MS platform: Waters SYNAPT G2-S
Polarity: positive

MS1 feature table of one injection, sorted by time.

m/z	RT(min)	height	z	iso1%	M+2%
117.953	11.71	2.5e2	-	-	-
170.091	11.74	3.5e2	-	-	-
413.272	11.74	3.2e2	-	-	-
265.177	11.74	2.4e2	-	-	-
114.084	11.74	2.4e2	-	-	-
194.114	11.74	2.4e2	-	-	-
279.229	11.74	2.1e2	-	-	-
149.054	11.74	2.0e2	-	-	-
241.065	11.74	1.7e2	-	-	-
182.958	11.80	4.0e2	-	-	-
167.013	11.80	3.1e2	-	-	-
556.473	11.80	2.9e2	-	-	-
491.314	11.80	2.6e2	-	-	-
373.186	11.80	2.4e2	-	-	-
428.381	11.82	3.8e2	-	-	-
335.222	11.82	3.7e2	-	-	-
179.029	11.82	2.9e2	-	-	-
199.145	11.82	1.9e2	-	-	-
293.109	11.82	1.3e2	-	-	-
398.171	11.85	3.5e2	-	-	-
158.091	11.85	3.5e2	-	-	-
875.550	11.85	3.0e2	-	-	-
83.078	11.85	2.9e2	-	-	-
237.074	11.85	2.7e2	-	-	-
360.364	11.85	2.6e2	-	-	-
832.527	11.88	4.7e2	-	-	-
744.470	11.88	3.5e2	-	-	-
213.144	11.88	2.5e2	-	-	-
215.140	11.91	2.7e2	-	-	-
451.196	11.91	1.6e2	-	-	-
980.437	11.94	4.2e2	-	-	-
181.138	11.94	2.0e2	-	-	-
363.253	11.94	1.9e2	-	-	-
100.503	11.98	3.3e2	-	-	-
570.489	11.98	3.3e2	-	-	-
673.434	11.98	2.4e2	-	-	-
120.050	12.03	4.0e2	-	-	-
263.234	12.03	3.3e2	-	-	-
752.616	12.03	2.5e2	-	-	-
397.278	12.03	2.3e2	-	-	-
123.110	12.03	1.7e2	-	-	-
369.354	12.06	3.0e2	-	-	-
205.190	12.09	2.9e2	-	-	-
137.101	12.09	2.6e2	-	-	-
365.273	12.09	2.3e2	-	-	-
373.190	12.09	2.3e2	-	-	-
121.094	12.09	2.3e2	-	-	-
101.956	12.09	2.2e2	-	-	-
295.147	12.09	1.8e2	-	-	-
177.157	12.11	4.3e2	-	-	-
189.109	12.11	3.4e2	-	-	-
117.063	12.11	3.1e2	-	-	-
143.975	12.11	1.4e2	-	-	-
577.222	12.13	4.6e2	-	-	-
135.074	12.13	4.4e2	-	-	-
237.218	12.13	3.9e2	-	-	-
301.074	12.13	2.7e2	-	-	-
172.127	12.13	2.3e2	-	-	-
358.282	12.13	1.9e2	-	-	-
107.078	12.13	1.6e2	-	-	-
194.133	12.17	4.8e2	-	-	-
590.288	12.17	3.7e2	-	-	-
402.362	12.17	3.7e2	-	-	-
235.202	12.17	3.4e2	-	-	-
188.087	12.17	3.2e2	-	-	-
233.073	12.17	3.2e2	-	-	-
276.053	12.17	2.7e2	-	-	-
357.242	12.17	2.6e2	-	-	-
574.313	12.17	2.1e2	-	-	-
819.393	12.17	1.6e2	-	-	-
90.499	12.22	3.9e2	-	-	-
87.997	12.22	3.6e2	-	-	-
132.049	12.22	3.4e2	-	-	-
204.120	12.22	2.6e2	-	-	-
261.108	12.22	2.3e2	-	-	-
247.166	12.25	2.5e2	-	-	-
176.113	12.25	1.8e2	-	-	-
593.458	12.26	4.4e2	-	-	-
179.088	12.26	3.8e2	-	-	-
135.061	12.26	3.2e2	-	-	-
785.305	12.26	2.7e2	-	-	-
197.123	12.26	2.4e2	-	-	-
613.073	12.26	2.3e2	-	-	-
177.123	12.26	2.0e2	-	-	-
834.601	12.28	2.7e2	-	-	-
508.397	12.28	2.6e2	-	-	-
556.289	12.28	2.2e2	-	-	-
250.174	12.28	1.9e2	-	-	-
142.092	12.28	1.9e2	-	-	-
570.433	12.28	1.7e2	-	-	-
236.166	12.29	3.6e2	-	-	-
138.965	12.29	2.3e2	-	-	-
121.056	12.29	2.0e2	-	-	-
137.126	12.29	1.7e2	-	-	-
133.079	12.29	1.4e2	-	-	-
167.087	12.30	4.0e2	-	-	-
457.280	12.30	3.7e2	-	-	-
767.483	12.30	3.6e2	-	-	-
623.471	12.30	2.8e2	-	-	-
405.270	12.30	2.6e2	-	-	-
522.607	12.30	2.4e2	-	-	-
214.250	12.30	2.2e2	-	-	-
733.562	12.30	1.9e2	-	-	-
72.074	12.30	1.3e2	-	-	-
237.183	12.31	2.7e2	-	-	-
309.185	12.31	2.6e2	-	-	-
429.246	12.31	2.0e2	-	-	-
668.638	12.33	4.6e2	-	-	-
394.240	12.33	4.2e2	-	-	-
693.553	12.33	2.8e2	-	-	-
297.219	12.33	2.7e2	-	-	-
752.619	12.33	2.5e2	-	-	-
125.063	12.33	2.3e2	-	-	-
425.337	12.33	1.7e2	-	-	-
707.481	12.35	4.7e2	-	-	-
165.072	12.35	4.2e2	-	-	-
241.066	12.35	2.5e2	-	-	-
289.214	12.35	2.3e2	-	-	-
551.453	12.35	2.3e2	-	-	-
154.113	12.35	2.1e2	-	-	-
601.454	12.38	3.0e2	-	-	-
553.408	12.44	4.5e2	-	-	-
369.131	12.44	4.5e2	-	-	-
281.099	12.47	2.0e2	-	-	-
140.987	12.47	1.8e2	-	-	-
427.286	12.49	4.8e2	-	-	-
156.127	12.49	3.7e2	-	-	-
659.504	12.49	2.9e2	-	-	-
661.429	12.49	2.6e2	-	-	-
199.145	12.49	2.1e2	-	-	-
459.282	12.50	4.8e2	-	-	-
371.189	12.50	4.4e2	-	-	-
284.236	12.50	3.4e2	-	-	-
371.226	12.50	3.3e2	-	-	-
655.401	12.50	2.7e2	-	-	-
341.266	12.50	2.4e2	-	-	-
216.123	12.50	2.4e2	-	-	-
149.127	12.52	3.9e2	-	-	-
173.127	12.52	3.7e2	-	-	-
265.251	12.52	3.6e2	-	-	-
83.053	12.52	3.0e2	-	-	-
357.246	12.52	2.8e2	-	-	-
354.284	12.52	2.3e2	-	-	-
370.317	12.52	2.2e2	-	-	-
241.212	12.52	1.8e2	-	-	-
669.644	12.53	3.4e2	-	-	-
107.078	12.53	2.6e2	-	-	-
255.228	12.53	2.4e2	-	-	-
332.334	12.53	2.0e2	-	-	-
659.497	12.54	4.0e2	-	-	-
611.370	12.54	3.7e2	-	-	-
557.426	12.54	3.7e2	2	58	-
134.066	12.54	3.1e2	-	-	-
174.144	12.54	3.0e2	-	-	-
147.060	12.54	2.9e2	-	-	-
439.350	12.54	2.6e2	-	-	-
179.102	12.54	2.2e2	-	-	-
81.062	12.54	1.5e2	-	-	-
577.220	12.55	4.3e2	-	-	-
281.247	12.55	4.1e2	-	-	-
356.299	12.55	3.3e2	-	-	-
487.331	12.55	3.0e2	-	-	-
537.501	12.55	2.7e2	-	-	-
573.412	12.55	2.6e2	-	-	-
399.273	12.55	2.2e2	-	-	-
703.523	12.56	3.7e2	-	-	-
357.284	12.56	3.7e2	-	-	-
529.384	12.56	3.1e2	-	-	-
113.053	12.56	2.9e2	-	-	-
495.251	12.56	2.7e2	-	-	-
91.047	12.56	2.6e2	-	-	-
273.180	12.56	2.3e2	-	-	-
150.060	12.56	1.9e2	-	-	-
507.339	12.59	4.2e2	-	-	-
485.357	12.59	4.1e2	-	-	-
123.111	12.59	3.0e2	-	-	-
105.062	12.59	3.0e2	-	-	-
217.116	12.61	4.7e2	-	-	-
271.152	12.61	4.4e2	-	-	-
679.426	12.61	3.8e2	-	-	-
326.381	12.61	3.7e2	-	-	-
729.515	12.61	3.1e2	-	-	-
373.190	12.61	2.5e2	-	-	-
214.249	12.61	2.3e2	-	-	-
221.148	12.61	2.3e2	-	-	-
149.126	12.61	2.0e2	-	-	-
239.086	12.61	1.8e2	-	-	-
819.397	12.61	1.6e2	-	-	-
399.254	12.66	3.7e2	-	-	-
733.567	12.66	3.0e2	-	-	-
187.093	12.66	2.4e2	-	-	-
363.255	12.69	3.5e2	-	-	-
138.060	12.69	3.2e2	-	-	-
321.241	12.69	2.2e2	-	-	-
571.440	12.71	4.9e2	-	-	-
365.139	12.71	4.8e2	-	-	-
719.544	12.71	4.7e2	-	-	-
931.795	12.71	4.4e2	-	-	-
247.165	12.71	3.3e2	-	-	-
245.223	12.72	3.5e2	-	-	-
399.330	12.72	3.3e2	-	-	-
319.230	12.72	3.1e2	-	-	-
293.211	12.72	2.7e2	-	-	-
460.203	12.72	2.5e2	-	-	-
703.574	12.72	2.1e2	-	-	-
171.143	12.74	4.2e2	-	-	-
730.519	12.74	4.0e2	-	-	-
692.514	12.74	3.8e2	-	-	-
350.258	12.74	3.3e2	-	-	-
804.636	12.74	3.0e2	-	-	-
399.281	12.74	2.1e2	-	-	-
215.123	12.77	4.7e2	-	-	-
365.208	12.77	4.5e2	-	-	-
199.144	12.77	4.5e2	-	-	-
610.200	12.77	3.1e2	-	-	-
282.278	12.77	3.1e2	-	-	-
677.494	12.77	2.8e2	-	-	-
139.105	12.77	2.0e2	-	-	-
928.734	12.80	4.8e2	-	-	-
451.183	12.80	4.5e2	-	-	-
219.131	12.80	4.5e2	-	-	-
102.947	12.80	4.1e2	-	-	-
279.230	12.80	3.6e2	-	-	-
760.604	12.80	3.4e2	-	-	-
733.555	12.80	2.4e2	-	-	-
166.128	12.83	4.8e2	-	-	-
257.225	12.83	3.8e2	-	-	-
82.058	12.83	3.2e2	-	-	-
146.974	12.83	3.1e2	-	-	-
167.981	12.83	3.0e2	-	-	-
737.291	12.83	2.9e2	-	-	-
373.189	12.83	2.5e2	-	-	-
499.350	12.83	2.0e2	-	-	-
109.094	12.89	3.5e2	-	-	-
117.952	12.89	3.3e2	-	-	-
341.197	12.89	3.1e2	-	-	-
607.408	12.89	2.8e2	-	-	-
72.930	12.92	3.9e2	-	-	-
747.575	12.92	3.4e2	-	-	-
716.576	12.92	3.0e2	-	-	-
527.406	12.92	2.9e2	-	-	-
138.965	12.92	2.8e2	-	-	-
746.555	12.92	2.7e2	-	-	-
100.503	12.92	2.5e2	-	-	-
397.273	12.92	2.4e2	-	-	-
275.234	12.92	2.1e2	-	-	-
399.257	12.95	4.2e2	-	-	-
305.246	12.95	3.8e2	-	-	-
227.124	12.95	3.2e2	-	-	-
199.175	12.95	2.6e2	-	-	-
483.380	12.99	4.7e2	-	-	-
523.483	12.99	4.1e2	-	-	-
761.597	12.99	4.1e2	-	-	-
273.166	12.99	3.8e2	-	-	-
136.069	12.99	3.3e2	-	-	-
413.296	12.99	3.3e2	-	-	-
69.987	12.99	3.0e2	-	-	-
237.178	12.99	2.5e2	-	-	-
211.141	12.99	2.5e2	-	-	-
421.238	12.99	2.3e2	-	-	-
597.971	12.99	1.7e2	-	-	-
101.957	13.02	3.9e2	-	-	-
575.123	13.02	3.6e2	-	-	-
283.078	13.02	3.3e2	-	-	-
824.349	13.02	3.0e2	-	-	-
91.497	13.02	2.6e2	-	-	-
570.474	13.02	2.3e2	-	-	-
236.165	13.08	4.4e2	-	-	-
230.137	13.08	4.2e2	-	-	-
180.144	13.08	3.7e2	-	-	-
160.081	13.08	3.4e2	-	-	-
169.103	13.08	3.0e2	-	-	-
537.502	13.11	4.7e2	-	-	-
133.079	13.11	3.6e2	-	-	-
113.084	13.11	3.4e2	-	-	-
123.068	13.11	2.9e2	-	-	-
482.378	13.11	2.9e2	-	-	-
521.334	13.11	2.7e2	-	-	-
690.560	13.11	2.5e2	-	-	-
719.568	13.11	2.2e2	-	-	-
246.860	13.14	3.8e2	-	-	-
208.116	13.14	3.1e2	-	-	-
222.168	13.14	3.1e2	-	-	-
156.128	13.14	3.0e2	-	-	-
181.117	13.14	2.6e2	-	-	-
127.972	13.14	2.5e2	-	-	-
340.356	13.14	2.4e2	-	-	-
249.181	13.18	4.6e2	-	-	-
665.031	13.18	4.1e2	-	-	-
191.105	13.18	4.0e2	-	-	-
313.274	13.18	3.2e2	-	-	-
150.060	13.18	2.7e2	-	-	-
153.072	13.18	2.5e2	-	-	-
249.142	13.18	2.3e2	-	-	-
207.131	13.18	2.1e2	-	-	-
178.129	13.21	3.5e2	-	-	-
326.216	13.24	4.7e2	-	-	-
214.249	13.24	4.0e2	-	-	-
552.523	13.24	3.4e2	-	-	-
535.266	13.24	2.9e2	-	-	-
700.576	13.24	2.6e2	-	-	-
274.176	13.24	2.6e2	-	-	-
596.451	13.30	3.4e2	-	-	-
96.074	13.33	4.2e2	-	-	-
458.284	13.33	4.1e2	-	-	-
295.202	13.33	3.9e2	-	-	-
613.077	13.33	3.7e2	-	-	-
748.583	13.33	3.4e2	-	-	-
377.330	13.33	3.3e2	-	-	-
664.527	13.33	3.1e2	-	-	-
162.072	13.33	3.0e2	-	-	-
250.175	13.33	2.9e2	-	-	-
230.244	13.33	2.9e2	-	-	-
599.458	13.33	2.8e2	-	-	-
675.538	13.36	4.6e2	-	-	-
166.092	13.36	4.5e2	-	-	-
191.088	13.36	4.0e2	-	-	-
228.266	13.36	3.6e2	-	-	-
717.590	13.36	2.8e2	-	-	-
399.312	13.36	2.1e2	-	-	-
205.123	13.36	1.9e2	-	-	-
612.523	13.40	4.8e2	-	-	-
205.104	13.40	2.6e2	-	-	-
338.345	13.43	4.6e2	-	-	-
203.123	13.43	4.4e2	-	-	-
139.100	13.43	3.9e2	-	-	-
354.289	13.43	3.3e2	-	-	-
182.133	13.43	3.3e2	-	-	-
260.159	13.43	3.1e2	-	-	-
427.312	13.46	4.6e2	-	-	-
425.332	13.46	4.2e2	-	-	-
245.111	13.46	3.4e2	-	-	-
823.346	13.52	4.8e2	-	-	-
218.150	13.52	4.8e2	-	-	-
607.379	13.52	4.1e2	-	-	-
185.075	13.52	3.3e2	-	-	-
150.073	13.52	3.0e2	-	-	-
535.349	13.55	4.7e2	-	-	-
139.080	13.55	4.5e2	-	-	-
206.100	13.55	3.5e2	-	-	-
577.223	13.55	3.0e2	-	-	-
145.948	13.55	3.0e2	-	-	-
350.256	13.55	3.0e2	-	-	-
197.124	13.55	2.8e2	-	-	-
977.831	13.59	4.4e2	-	-	-
137.957	13.59	4.4e2	-	-	-
373.189	13.59	4.0e2	-	-	-
397.334	13.59	3.8e2	-	-	-
839.335	13.59	3.7e2	-	-	-
457.301	13.59	3.5e2	-	-	-
707.532	13.59	3.3e2	-	-	-
133.069	13.59	3.2e2	-	-	-
733.584	13.59	2.7e2	-	-	-
111.048	13.59	2.7e2	-	-	-
141.108	13.59	2.5e2	-	-	-
239.102	13.59	1.9e2	-	-	-
180.108	13.62	3.9e2	-	-	-
114.084	13.62	3.7e2	-	-	-
205.141	13.62	3.4e2	-	-	-
719.575	13.62	2.4e2	-	-	-
469.338	13.62	2.3e2	-	-	-
301.076	13.65	4.9e2	-	-	-
614.469	13.65	4.2e2	-	-	-
419.322	13.65	4.0e2	-	-	-
194.099	13.65	3.3e2	-	-	-
599.461	13.65	3.1e2	-	-	-
384.270	13.65	2.8e2	-	-	-
761.605	13.69	4.4e2	-	-	-
153.071	13.69	3.2e2	-	-	-
156.127	13.69	2.9e2	-	-	-
122.090	13.69	2.6e2	-	-	-
526.409	13.74	3.8e2	-	-	-
311.260	13.74	3.7e2	-	-	-
256.128	13.74	3.6e2	-	-	-
244.127	13.74	3.4e2	-	-	-
467.381	13.74	3.3e2	-	-	-
703.512	13.74	3.2e2	-	-	-
137.089	13.74	2.9e2	-	-	-
101.957	13.74	2.6e2	-	-	-
706.540	13.78	3.9e2	-	-	-
203.125	13.78	3.9e2	-	-	-
663.486	13.78	3.3e2	-	-	-
591.235	13.78	3.1e2	-	-	-
931.782	13.78	3.0e2	-	-	-
105.038	13.78	2.6e2	-	-	-
247.162	13.81	4.4e2	-	-	-
537.495	13.81	4.0e2	-	-	-
182.125	13.81	3.1e2	-	-	-
283.076	13.81	2.7e2	-	-	-
84.073	13.81	2.7e2	-	-	-
332.333	13.81	2.4e2	-	-	-
94.058	13.81	2.4e2	-	-	-
612.519	13.81	2.2e2	-	-	-
677.461	13.84	4.3e2	-	-	-
178.129	13.84	3.1e2	-	-	-
399.331	13.84	2.9e2	-	-	-
195.156	13.84	2.9e2	-	-	-
140.988	13.87	4.5e2	-	-	-
761.590	13.87	4.5e2	-	-	-
123.069	13.87	4.3e2	-	-	-
